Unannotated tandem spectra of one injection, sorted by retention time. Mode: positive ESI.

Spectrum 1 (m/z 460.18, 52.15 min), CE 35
148.03	2
162.92	9
195.03	100
207.10	4
211.97	2
219.09	3
252.90	4
261.01	6
266.12	7
272.07	3
303.06	9
352.92	2
369.32	3
386.43	4
389.16	2
406.74	2
416.08	5
417.04	2
418.58	2
422.20	5
424.77	4
442.11	3

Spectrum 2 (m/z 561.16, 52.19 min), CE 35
174.92	2
207.08	31
288.14	1
292.87	1
311.61	3
337.23	2
355.39	1
362.96	7
364.06	12
392.10	2
398.50	2
399.30	1
409.35	1
427.50	2
451.23	2
473.40	1
495.26	1
504.50	1
516.21	2
524.75	1
543.12	100

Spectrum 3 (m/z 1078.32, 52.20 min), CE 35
380.21	52
386.98	13
459.24	17
565.84	13
655.44	76
673.48	57
945.49	15
995.10	69
1042.35	100

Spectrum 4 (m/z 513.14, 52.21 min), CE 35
144.90	6
162.97	55
177.00	100
319.14	51
333.08	83
351.28	2

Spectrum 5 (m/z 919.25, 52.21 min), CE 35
287.06	100
624.99	1

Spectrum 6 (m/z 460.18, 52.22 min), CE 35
139.08	8
154.07	7
157.27	4
163.01	13
195.05	100
211.89	6
219.38	5
261.24	8
295.14	5
298.97	4
303.04	7
327.08	8
331.26	4
386.57	4
400.26	15
407.02	8
407.67	5
422.91	10
424.83	11
442.00	15
442.86	14
450.89	19

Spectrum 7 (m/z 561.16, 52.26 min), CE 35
174.92	4
207.03	27
293.28	1
344.98	2
354.97	1
355.93	2
362.90	5
364.14	7
398.40	1
433.27	1
451.03	3
480.06	1
513.20	1
517.18	1
541.08	2
543.10	100
547.16	1
548.65	3

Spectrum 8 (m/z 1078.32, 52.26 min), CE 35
500.23	18
577.87	32
627.10	20
902.73	22
1033.14	8
1044.65	10
1060.75	100

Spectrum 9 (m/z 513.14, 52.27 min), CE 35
144.90	9
162.91	64
176.91	100
319.14	48
333.08	99
351.04	2
495.16	2

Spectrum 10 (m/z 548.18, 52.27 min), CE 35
163.11	17
176.90	9
289.74	30
298.52	29
299.26	95
300.18	78
309.15	40
310.61	24
349.23	100
350.08	8
360.50	11
386.28	9
411.12	8
461.15	37
462.17	35
503.23	20
512.49	18
513.18	19
529.14	25
530.30	35
530.92	39
539.11	25

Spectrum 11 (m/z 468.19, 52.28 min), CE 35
149.33	13
192.17	34
260.20	100
283.14	22
285.16	8
288.20	90
306.28	13
327.42	10
347.99	14
357.19	22
364.07	14
365.15	24
404.51	16
408.26	26
409.37	9
412.56	14
414.49	10
423.13	21
424.12	11
431.88	14
444.65	48
450.10	42

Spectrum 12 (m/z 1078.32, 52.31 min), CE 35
439.37	21
457.23	34
606.15	30
681.11	11
868.41	56
915.57	20
1047.42	18
1063.67	100
1065.11	33

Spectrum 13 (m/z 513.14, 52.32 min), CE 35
144.90	8
162.93	64
176.93	100
319.03	45
333.09	87
351.10	1
494.85	3

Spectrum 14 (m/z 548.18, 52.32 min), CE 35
165.05	14
190.18	13
299.06	88
300.16	72
309.39	28
349.07	100
349.99	23
414.35	27
415.41	14
419.15	29
461.07	24
462.24	16
474.34	19
485.39	28
504.50	19
512.32	17
513.26	42
522.34	28
529.51	35
530.45	62
531.22	45
539.21	16

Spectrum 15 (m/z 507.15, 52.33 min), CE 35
177.12	12
234.24	7
291.28	7
297.10	10
302.95	8
313.11	13
324.19	8
327.27	9
359.05	20
360.31	36
368.26	6
384.15	7
404.55	6
421.71	8
427.49	8
461.55	10
462.42	9
463.34	10
470.94	20
489.11	100
489.74	8
491.32	61

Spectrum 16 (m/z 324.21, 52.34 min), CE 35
212.03	3
268.11	100
306.20	1

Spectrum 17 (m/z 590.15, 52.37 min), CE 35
168.92	3
193.00	1
207.01	4
224.99	2
264.03	1
269.13	2
285.28	2
313.06	6
322.16	1
324.36	1
349.06	100
536.43	2
554.25	2
571.25	2
572.73	3
577.82	2

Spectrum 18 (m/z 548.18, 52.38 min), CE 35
163.17	8
168.79	16
177.00	15
294.39	15
299.18	37
300.02	43
309.29	25
310.29	9
349.11	100
351.12	18
361.22	6
384.79	6
387.57	8
427.26	7
443.06	7
454.94	6
512.40	39
513.27	50
523.21	8
529.17	23
530.66	30
538.66	8

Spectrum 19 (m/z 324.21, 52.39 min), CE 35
212.09	3
268.11	100
306.22	1

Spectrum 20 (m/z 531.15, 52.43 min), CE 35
176.98	4
178.04	2
514.06	100

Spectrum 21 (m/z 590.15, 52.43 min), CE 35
168.95	3
207.17	2
285.01	1
313.00	1
331.12	1
349.03	100
572.33	2

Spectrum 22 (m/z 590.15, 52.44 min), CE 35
168.94	6
170.04	3
207.11	1
220.97	1
260.14	3
313.18	4
314.09	2
343.19	2
348.98	59
350.07	100
378.74	2
461.45	2
491.77	3
540.77	4
541.89	2
545.04	4
545.80	1
551.66	3
554.94	2
573.15	2
573.99	2
581.66	1

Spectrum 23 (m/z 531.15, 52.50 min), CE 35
176.98	9
339.05	1
513.08	100

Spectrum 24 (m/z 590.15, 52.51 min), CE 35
168.92	3
207.06	1
285.08	3
313.01	2
348.97	100

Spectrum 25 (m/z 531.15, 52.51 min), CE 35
177.03	5
177.99	4
297.33	1
340.05	2
370.26	1
411.30	2
514.19	100

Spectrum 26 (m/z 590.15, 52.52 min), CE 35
169.88	3
207.12	3
207.89	6
224.97	1
285.33	4
288.02	1
299.18	1
312.90	1
314.22	5
348.99	78
350.06	100
387.68	2
394.16	2
406.60	2
480.57	2
517.27	2
522.46	1
531.16	2
554.94	1
573.25	6

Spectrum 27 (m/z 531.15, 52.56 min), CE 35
176.94	6
351.23	1
495.32	1
513.16	100

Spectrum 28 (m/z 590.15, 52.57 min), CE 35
168.87	2
206.99	1
242.13	1
285.97	2
294.96	1
306.28	1
314.15	2
348.93	63
350.03	100
383.19	1
396.94	2
431.14	2
452.88	1
505.21	2
526.58	1
547.63	1
570.03	1
572.28	2
573.14	2

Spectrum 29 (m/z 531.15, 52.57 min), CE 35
176.94	5
178.09	5
195.32	1
300.21	1
302.49	1
308.02	2
340.15	2
351.29	2
370.33	2
487.88	1
488.54	1
505.07	1
514.12	100

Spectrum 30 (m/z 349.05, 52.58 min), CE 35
122.86	9
123.92	5
140.99	7
141.95	2
144.91	5
146.00	5
162.98	88
164.01	96
168.91	100
169.91	74
242.15	2
260.12	6
270.06	8
285.01	3
286.03	31
286.97	2
288.09	15
296.04	5
304.10	7
306.09	3
313.95	45
332.03	15

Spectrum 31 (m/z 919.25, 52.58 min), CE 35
287.03	100
868.86	1

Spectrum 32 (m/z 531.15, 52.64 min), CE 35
177.02	9
222.45	1
315.16	2
337.27	2
342.92	1
349.41	3
350.12	5
371.21	1
375.22	1
406.97	1
487.47	1
513.13	100

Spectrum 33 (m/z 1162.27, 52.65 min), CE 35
736.25	69
857.02	28
867.24	100
868.20	87
885.53	18
897.08	26
1134.34	20
1143.10	92
1144.04	12

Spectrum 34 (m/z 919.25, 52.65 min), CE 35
287.10	100
581.26	1
625.03	1

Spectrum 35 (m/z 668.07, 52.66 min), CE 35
357.30	19
359.08	21
369.33	6
397.87	7
401.84	12
438.42	10
444.25	11
465.95	9
479.36	8
481.40	14
487.24	10
529.36	7
539.12	20
582.72	13
591.46	10
605.47	7
622.04	76
626.15	40
626.87	100
644.92	8
649.59	28
654.87	20

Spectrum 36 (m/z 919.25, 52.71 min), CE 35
287.03	100
901.25	1

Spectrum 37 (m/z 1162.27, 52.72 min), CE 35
573.12	4
846.39	7
867.01	100
868.29	31
922.32	15
1075.66	5

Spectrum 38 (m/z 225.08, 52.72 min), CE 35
206.97	100

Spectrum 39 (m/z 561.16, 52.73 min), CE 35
175.06	3
206.99	27
234.81	2
292.33	2
337.30	7
364.10	3
367.25	12
368.17	5
369.09	2
385.56	2
398.29	2
412.55	3
431.20	4
432.21	2
463.60	2
502.96	5
515.18	2
516.17	4
517.30	3
520.07	3
532.94	2
543.14	100

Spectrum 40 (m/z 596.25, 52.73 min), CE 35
227.05	7
227.93	7
230.96	42
247.69	4
248.82	53
273.10	5
302.51	6
371.83	5
389.10	93
390.14	33
404.66	6
406.35	46
407.05	43
424.71	100
433.15	41
434.16	70
449.23	5
460.00	27
475.47	4
560.84	6
577.37	5
587.48	4

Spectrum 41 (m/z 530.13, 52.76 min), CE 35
163.18	1
166.87	1
205.08	2
215.02	1
219.31	3
269.11	2
270.23	2
278.18	2
300.31	1
319.43	2
325.59	2
337.27	3
349.06	100
368.41	1
416.10	2
419.10	1
428.30	2
449.37	1
485.34	2
498.17	3
511.94	11
529.74	3

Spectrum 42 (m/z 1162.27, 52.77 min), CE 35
573.07	33
735.38	9
867.01	100
867.64	19
868.26	39

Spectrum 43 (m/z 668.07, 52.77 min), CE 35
238.76	8
319.18	8
360.23	12
366.08	9
391.45	8
396.17	27
434.94	9
469.49	8
478.88	8
504.38	12
521.30	8
530.72	21
535.97	15
563.47	8
591.91	8
602.97	11
609.16	9
622.10	92
626.72	100
627.38	65
631.04	10
650.06	13

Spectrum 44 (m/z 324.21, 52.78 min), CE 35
212.08	3
268.13	100
306.08	1

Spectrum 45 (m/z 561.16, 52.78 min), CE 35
175.05	13
207.09	45
330.08	5
331.21	3
352.93	3
353.99	3
367.13	10
381.25	3
395.27	5
412.95	4
414.45	5
431.30	15
432.22	4
475.33	4
500.72	3
516.65	7
517.46	5
525.04	5
529.17	4
542.68	30
543.31	100
552.41	7

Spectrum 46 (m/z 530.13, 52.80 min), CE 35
168.96	3
190.55	2
204.11	1
259.70	3
277.34	1
349.08	100
366.94	1
368.05	2
406.67	2
420.20	2
426.29	1
459.79	3
469.17	1
472.27	3
485.29	1
486.15	2
487.88	3
493.39	2
494.12	1
511.28	5
512.40	3
520.83	4

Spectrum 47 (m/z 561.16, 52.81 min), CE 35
206.94	14
269.18	3
300.37	3
325.10	2
331.22	2
337.37	4
363.02	3
364.11	3
367.11	4
381.04	3
431.24	15
432.31	4
451.02	2
459.49	3
475.26	3
496.69	4
499.79	3
516.47	2
517.33	2
524.90	2
542.45	9
543.11	100

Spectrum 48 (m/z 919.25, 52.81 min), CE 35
287.02	100
288.06	25
811.36	2

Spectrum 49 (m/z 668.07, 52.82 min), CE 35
284.28	7
344.26	7
360.12	10
368.40	6
379.59	8
391.16	10
430.79	8
435.93	5
490.40	13
500.83	5
510.74	9
539.36	14
544.12	7
578.31	6
581.49	23
622.15	26
623.42	9
627.15	100
639.57	13
649.13	41
650.32	15
667.91	24

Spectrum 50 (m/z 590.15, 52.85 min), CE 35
168.98	4
207.16	1
285.05	1
312.95	2
348.98	100
393.04	1
505.41	1
554.70	1
571.22	2
572.40	1

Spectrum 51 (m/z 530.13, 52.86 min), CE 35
162.99	4
168.92	3
185.29	1
264.42	1
308.59	2
309.19	1
338.25	1
348.94	100
383.67	2
401.16	1
487.06	1
489.34	2
495.15	1
511.26	1
512.19	11
520.88	2

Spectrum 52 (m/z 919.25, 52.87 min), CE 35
287.06	100
288.06	33
581.29	3

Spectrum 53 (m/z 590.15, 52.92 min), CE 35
168.94	4
225.17	1
259.24	2
285.16	1
312.86	1
348.48	5
349.08	100
441.06	2
460.34	3
471.21	2
545.13	2
550.57	1
553.34	2
571.19	4
572.17	3
581.49	2

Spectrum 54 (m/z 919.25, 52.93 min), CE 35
287.03	100
288.13	25
624.16	1
838.66	2

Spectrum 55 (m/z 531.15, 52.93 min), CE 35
168.89	2
175.64	2
177.15	3
217.68	2
257.80	2
332.94	2
339.04	3
349.09	2
350.07	17
351.11	25
378.30	2
386.45	1
398.24	3
412.29	2
416.52	1
428.01	7
445.41	3
468.78	1
504.17	2
507.67	5
514.10	100
526.24	3

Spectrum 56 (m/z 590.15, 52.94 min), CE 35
169.01	3
191.24	3
207.14	7
242.96	4
288.25	3
309.14	7
330.79	3
332.09	5
348.91	78
350.07	100
404.40	4
435.46	5
444.38	6
463.22	7
502.40	3
526.41	7
536.39	6
538.79	5
541.48	8
547.34	3
572.66	8
573.29	20

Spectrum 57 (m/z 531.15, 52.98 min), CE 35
176.92	11
245.85	2
337.07	1
339.63	1
343.42	3
345.75	1
348.91	12
350.11	29
369.20	3
436.46	2
450.94	2
483.28	3
487.01	2
499.31	3
502.58	2
512.58	14
513.21	100

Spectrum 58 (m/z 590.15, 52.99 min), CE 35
168.88	2
207.46	2
285.15	1
312.92	2
323.18	3
325.77	1
349.04	100
375.33	1
413.98	2
460.02	2
481.65	2
492.69	3
494.76	2
516.05	1
520.83	1
530.35	2
541.35	2
546.38	1
571.49	4
572.51	3
573.64	2
590.16	1

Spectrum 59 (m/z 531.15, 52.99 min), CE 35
161.05	3
177.03	5
218.26	6
236.08	2
314.67	3
337.06	6
339.07	3
348.92	6
350.22	13
351.01	18
370.50	2
384.21	2
402.45	3
416.99	4
429.36	3
451.12	5
457.23	3
469.39	4
494.12	7
514.25	100
515.36	7
517.20	3

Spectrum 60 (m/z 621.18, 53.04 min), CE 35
246.92	11
311.15	24
321.12	54
329.10	19
337.37	7
353.10	17
407.93	9
411.25	7
427.16	33
445.21	64
460.87	9
469.14	8
479.18	41
497.24	48
528.71	14
529.42	14
556.82	8
584.54	9
585.22	16
592.41	17
603.04	100
604.09	22

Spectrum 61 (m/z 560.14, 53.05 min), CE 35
162.97	4
169.00	3
177.10	1
312.95	2
330.20	1
349.05	100
363.13	2
515.16	3

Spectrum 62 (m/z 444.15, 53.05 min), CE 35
150.89	10
173.06	4
178.91	7
188.92	38
191.05	17
203.03	46
205.04	3
221.07	29
230.90	10
245.07	44
247.92	5
258.94	7
266.22	7
269.03	20
287.04	40
305.05	13
370.32	3
372.93	10
390.93	100
409.03	11
425.95	16
426.84	45

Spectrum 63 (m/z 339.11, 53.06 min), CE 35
144.96	2
176.91	100
260.86	3
291.09	2
303.16	3
320.97	68

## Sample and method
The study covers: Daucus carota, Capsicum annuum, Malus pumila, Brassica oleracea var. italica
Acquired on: LTQ-FT (Thermo Fisher Scientific)
Sample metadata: isolate: KDRI2022_SE62_KP004; organism: Daucus carota; tissue: root
Dataset: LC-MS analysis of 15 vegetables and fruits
